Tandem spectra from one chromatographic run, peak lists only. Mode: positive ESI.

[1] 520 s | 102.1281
strong (>30%): 102.129 60.048 60.084
medium (5-30%): 58.068 74.099
weak (<5%): 72.083

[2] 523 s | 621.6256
strong (>30%): 621.627 264.269
medium (5-30%): 603.620 265.271 266.276 250.252 509.178
weak (<5%): 251.255 252.267 282.278 253.138 618.616 283.282 267.282 254.273 354.372 603.561 601.615 253.262 561.567 545.919 284.283 355.376

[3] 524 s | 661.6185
strong (>30%): 661.618
weak (<5%): 642.624 545.446 523.474 629.594 439.382 405.296 383.315 433.333 495.438 292.298 643.604 643.625 642.651 624.619

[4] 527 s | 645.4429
strong (>30%): 645.442 262.251
medium (5-30%): 263.256 627.625 280.262 264.269
weak (<5%): 281.268 589.381 615.625 250.252 251.257 265.267 278.282 345.159 277.274 291.287 290.279 276.264

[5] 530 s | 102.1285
strong (>30%): 102.129 60.047 60.084
medium (5-30%): 58.067 74.098
weak (<5%): 72.082 57.072

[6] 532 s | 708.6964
strong (>30%): 708.693
medium (5-30%): 59.062 411.346 463.377 435.345 409.331 547.469 491.407 575.499
weak (<5%): 519.441 632.631 437.363 603.542 521.462 264.268 673.655 663.449 465.391 691.584 88.113 706.396 493.420 149.133 439.385 609.654

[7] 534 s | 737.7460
strong (>30%): 737.747 88.113
medium (5-30%): 632.630 650.640
weak (<5%): 264.268 614.623

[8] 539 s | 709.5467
strong (>30%): 709.550
medium (5-30%): 341.207 550.492 672.624
weak (<5%): 549.484 436.352 323.196 604.533 435.344 438.365 412.352 633.627 693.353 674.573 437.366 59.062 409.327 649.550 522.453

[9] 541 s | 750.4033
strong (>30%): 709.376
medium (5-30%): 750.405 88.113

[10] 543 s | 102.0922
strong (>30%): 60.083 60.047 58.067
medium (5-30%): 74.098 102.092 72.084
weak (<5%): 57.073

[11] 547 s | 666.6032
strong (>30%): 648.656 666.600
medium (5-30%): 265.272 264.268 630.648 266.275
weak (<5%): 618.644 649.554 283.262 311.292

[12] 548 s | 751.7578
strong (>30%): 751.764 88.113
medium (5-30%): 646.650 664.660
weak (<5%): 692.496 652.657 749.129 711.385 264.268 628.644 568.510 734.590 673.486 89.116 716.557 691.500 674.646 146.980

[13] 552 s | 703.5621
strong (>30%): 703.562
medium (5-30%): 184.073 680.619
weak (<5%): 615.471 685.549 335.219 343.256 344.260 614.471 632.469 247.130 422.331 603.473 563.431 317.208 686.548

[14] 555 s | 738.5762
strong (>30%): 738.575 680.616
medium (5-30%): 577.507
weak (<5%): 80.949 441.384 465.382 440.378 438.368 464.377 576.504 439.371 549.466 493.424 520.440 523.462 721.603

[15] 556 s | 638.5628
strong (>30%): 620.657 621.301 638.563 268.301
medium (5-30%): 269.301 603.531 270.304 311.293 620.615 369.396 368.389 618.652 287.315 370.397 621.625 339.286 286.304 283.262 509.180
weak (<5%): 370.409

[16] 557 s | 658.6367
strong (>30%): 658.644 640.626
medium (5-30%): 360.351

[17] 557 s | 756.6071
strong (>30%): 756.604 696.583
medium (5-30%): 337.240 355.250
weak (<5%): 184.073 397.293 754.157 636.526 415.296 416.312 714.594 360.353

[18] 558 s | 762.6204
strong (>30%): 680.619 465.393 463.375 601.517 491.409
medium (5-30%): 545.456 547.473 184.073 517.423 573.488 745.634 519.438 575.501 489.392 467.407 493.423
weak (<5%): 702.606 727.625 263.238

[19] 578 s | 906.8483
strong (>30%): 906.837 897.686
medium (5-30%): 821.658 184.072 619.461
weak (<5%): 283.263 311.293 846.651 595.468 607.511 597.482

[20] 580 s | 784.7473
strong (>30%): 184.073 784.750
medium (5-30%): 264.267 502.496 725.507
weak (<5%): 579.532 601.509 528.515 782.124 185.075 530.531

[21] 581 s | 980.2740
strong (>30%): 980.275
medium (5-30%): 429.088 503.105 898.695 355.071 822.663 281.051 922.692
weak (<5%): 932.851 341.017 415.034 920.516 221.085 295.101 299.058 369.117 311.292 920.636 847.670 837.684 963.235 922.746 920.603 895.550 309.278 359.025 147.066 207.039 239.088 415.055 932.747 927.809 920.691 400.990 897.691

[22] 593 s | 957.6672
strong (>30%): 957.664 899.706
medium (5-30%): 823.676
weak (<5%): 875.702

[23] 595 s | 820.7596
strong (>30%): 522.458 523.462 547.463 575.493 549.478 546.458 574.488 521.450 548.473 577.508 803.698 576.505 603.523 520.442
medium (5-30%): 524.473 525.477 602.520 545.455 519.438 551.492 573.484 550.489 785.691 605.538 601.518
weak (<5%): 818.081 264.238 263.234 604.539 579.525 261.219

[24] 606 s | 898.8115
strong (>30%): 881.749 601.510 599.495 600.505 603.523 576.505 577.509 602.520 598.489
medium (5-30%): 625.509 575.500 624.505 627.524 597.485 863.738 626.520 550.488 551.492 605.539 574.489
weak (<5%): 339.286 604.537 895.878 340.291 653.540 287.236 261.220 337.272 623.501 288.240 338.276 263.235 313.270 549.482

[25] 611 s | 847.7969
strong (>30%): 550.489 574.490 576.505 548.474 602.521 549.486 573.486 575.501 547.471
medium (5-30%): 830.729 601.517 552.505 578.521 604.536 551.501 812.718
weak (<5%): 263.236 577.516 845.022

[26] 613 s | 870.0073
strong (>30%): 599.500 573.482 597.484 853.714 575.499 264.266 603.530 549.487 265.268
medium (5-30%): 589.598 577.503 837.735 266.279 539.492 588.591 551.503 837.703 601.516 571.476 565.520 245.222 523.477 598.481 587.504 586.595 233.188 852.778 261.219 613.596 587.596 572.474 564.512 525.469
weak (<5%): 288.259 287.242 605.541

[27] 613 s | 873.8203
strong (>30%): 576.503 600.504 856.743 575.500 574.489 599.500 578.520 602.519 573.486 577.515
medium (5-30%): 601.516 838.734 261.221 263.236 870.959
weak (<5%): 604.535 313.273 264.240 262.224 339.288

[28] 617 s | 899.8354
strong (>30%): 600.505 602.520 882.761 601.517 599.502 604.536 603.533 626.522
medium (5-30%): 576.506 864.751 575.503 625.518 598.490 578.521 577.518 597.487 261.221 339.289 628.536 896.885 263.237
weak (<5%): 550.490 340.293 265.252 337.273 262.224

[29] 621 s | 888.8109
strong (>30%): 591.522 589.510 590.519 871.764 601.510 600.504 588.504 602.520
medium (5-30%): 603.523 593.539 870.852 587.500 592.536 599.499 615.520 853.757 575.493 605.540 577.511 614.518 261.220 564.504
weak (<5%): 606.522 573.485 565.512 617.546 632.634 604.538 628.542 563.498 614.611 576.508

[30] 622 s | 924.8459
strong (>30%): 603.532 625.516 907.771 651.532 577.516
medium (5-30%): 627.532 339.289 313.253 601.517 287.236 623.501 575.501 269.226 203.179
weak (<5%): 889.761 921.815 295.241 265.252

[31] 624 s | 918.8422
strong (>30%): 614.895 613.891
medium (5-30%): 612.885 615.897
weak (<5%): 614.622 264.268 601.514

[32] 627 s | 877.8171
strong (>30%): 578.515 577.510 604.528 579.524 603.524 580.527 576.504 602.521
medium (5-30%): 860.767 575.498 605.539 606.545 601.519
weak (<5%): 842.758

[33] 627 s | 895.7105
strong (>30%): 615.624 264.267 879.738 614.620 265.271
medium (5-30%): 613.609 262.251 612.605 623.496 892.974 591.531 392.387 597.482 613.509 393.391
weak (<5%): 599.496 287.237 263.255 577.514 601.510 625.514

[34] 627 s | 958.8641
strong (>30%): 958.859
medium (5-30%): 102.128 88.113
weak (<5%): 563.499 602.521 940.892 601.525 627.531 654.616 603.529 604.534 577.521 100.113 944.783 674.502 944.745 628.537 575.507 675.529 74.098

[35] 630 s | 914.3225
strong (>30%): 615.532 617.547 601.516 914.323
medium (5-30%): 897.787 627.532 905.746 589.516 629.547 610.869 609.865 896.871 632.631 591.531 611.876 634.646 603.530 592.534 593.538 612.882 587.501
weak (<5%): 599.499 650.642 879.775

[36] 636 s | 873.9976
strong (>30%): 577.518 575.501 601.519 576.506 600.505 603.531
medium (5-30%): 591.530 602.521 856.739 617.639 574.489 859.768 599.504 838.734 265.272 573.488 578.519 616.627 857.755 529.494 264.267 263.236 859.793
weak (<5%): 857.788 266.277 588.579 265.251 615.615

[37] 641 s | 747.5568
strong (>30%): 747.557 369.351
medium (5-30%): 319.193 379.215 337.203
weak (<5%): 147.116 243.208 175.148 135.117 161.131 149.132 259.241 217.194 189.163 203.180

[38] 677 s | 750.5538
strong (>30%): 750.555
medium (5-30%): 88.113
weak (<5%): 661.604 732.470 163.150

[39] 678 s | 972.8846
strong (>30%): 972.891
medium (5-30%): 675.626 673.615 603.531 575.502 699.628
weak (<5%): 577.516 601.517 661.619 635.587 671.592 663.623 701.641 605.550 633.580 871.774 549.486 955.879 573.486 914.849 677.643 649.613 635.614 912.581 913.279 954.878 604.539 587.505 969.680 687.637 589.526 955.984 912.803 912.892 674.611 673.595

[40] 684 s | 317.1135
strong (>30%): 317.114 256.965
medium (5-30%): 102.131 88.111 98.974 300.126 174.009
weak (<5%): 299.185 231.954 135.114 197.023 255.998 256.874 226.118 104.987 153.128 131.089 107.968

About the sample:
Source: Homo sapiens
Preparation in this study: Serum lipid extraction.
Sample: material: serum; clinical group: secondary progressive multiple sclerosis; method: LC-QTOF positive mode
Project: Metabolomics Workbench ST000688 - GNPS - Biomarkers for different types of Multiple Scelerosis (MS) (BMS vs SPMS lipidomics)
